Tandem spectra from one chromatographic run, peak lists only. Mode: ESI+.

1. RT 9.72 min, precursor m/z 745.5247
59.0630   5; 341.2085   14; 369.3538   3; 370.3542   3; 685.5543   3; 709.5508   75; 745.5256   100

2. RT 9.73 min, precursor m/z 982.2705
291.2298   9; 292.2342   10; 347.2578   4; 355.0526   4; 429.0885   3; 655.4745   4; 656.5009   11; 711.5710   4; 964.7302   100; 965.7319   45; 982.2781   79

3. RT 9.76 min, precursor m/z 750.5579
59.0620   4; 88.1133   40; 351.1953   7; 368.3465   4; 369.2052   4; 369.3505   18; 370.3542   26; 371.3541   11; 397.3860   4; 407.2653   3; 673.5726   8; 673.5934   6; 677.5397   13; 690.5953   3; 715.6605   9; 733.6074   22; 733.7086   4; 750.5547   100

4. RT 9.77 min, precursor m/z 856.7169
369.3499   7; 370.3471   1; 371.3596   2; 382.3030   2; 397.3047   2; 411.3114   3; 425.3321   6; 523.4687   5; 537.4814   14; 551.4919   5; 713.5731   3; 754.4734   2; 761.5065   9; 773.5305   8; 791.5457   9; 821.5945   4; 853.7587   2; 856.7185   100

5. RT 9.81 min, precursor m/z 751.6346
59.0639   7; 88.1130   100; 89.1168   14; 369.3420   4; 370.3596   8; 383.1715   7; 398.3728   8; 454.4365   4; 622.4966   3; 661.5609   4; 678.5532   4; 678.5742   4; 719.5930   6; 734.6033   12; 734.6301   12; 749.2798   8

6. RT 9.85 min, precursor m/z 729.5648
301.2138   4; 343.2216   2; 369.3464   2; 397.3946   2; 664.4102   2; 669.5262   1; 669.5601   37; 671.5907   1; 688.5965   3; 693.5672   5; 694.6465   3; 711.5595   7; 711.6989   2; 729.5616   100

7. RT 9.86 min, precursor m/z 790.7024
88.1141   2; 100.1126   1; 102.1294   27; 184.0729   5; 264.2769   1; 369.3499   8; 370.3524   1; 489.3853   2; 491.3997   4; 506.5005   1; 551.5123   3; 561.4828   2; 605.5448   10; 630.8792   1; 731.6298   1; 773.7653   1; 773.8055   5; 790.6995   100

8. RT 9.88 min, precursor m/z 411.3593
81.0726   1; 88.1147   11; 116.0786   5; 149.0210   15; 150.0187   1; 150.0290   3; 151.0260   3; 221.0074   5; 394.2246   5; 394.2891   5; 394.3255   11; 411.3617   100

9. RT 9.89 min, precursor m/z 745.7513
88.1135   6; 341.2045   11; 370.3596   9; 398.3832   4; 687.5638   4; 709.5505   100; 745.7427   19

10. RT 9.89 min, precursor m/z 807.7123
59.0614   2; 59.0678   3; 184.0808   16; 367.3384   6; 369.3412   22; 370.3484   4; 510.4717   5; 521.4553   8; 535.4606   5; 550.4945   7; 562.4901   7; 576.4991   2; 747.5410   10; 747.5815   2; 763.5140   2; 772.6432   2; 789.8026   17; 807.7189   100

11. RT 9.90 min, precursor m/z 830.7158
184.0724   3; 369.3504   10; 531.4268   4; 533.4622   10; 535.4762   5; 537.4916   1; 557.4625   9; 559.4816   9; 561.4984   2; 571.4678   2; 573.4879   9; 575.5011   4; 577.5153   3; 601.5140   2; 795.6737   2; 812.7789   16; 813.6750   7; 830.7169   100

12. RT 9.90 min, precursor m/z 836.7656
88.1138   92; 109.1049   23; 175.1396   18; 184.0751   30; 243.2126   21; 369.3586   30; 370.3444   43; 425.2864   9; 425.3176   28; 549.4916   21; 577.5162   11; 577.5367   32; 687.5620   12; 716.4719   36; 777.5882   100; 792.6609   38; 819.6889   38; 834.0859   52

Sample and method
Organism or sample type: Rattus norvegicus
Genotype: high capacity runner
Feeding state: Fast
Time: 52 weeks of diet
Treatment: ad libitum feeding
Method: reversed phase LC-QTOF
Material: plasma
Study: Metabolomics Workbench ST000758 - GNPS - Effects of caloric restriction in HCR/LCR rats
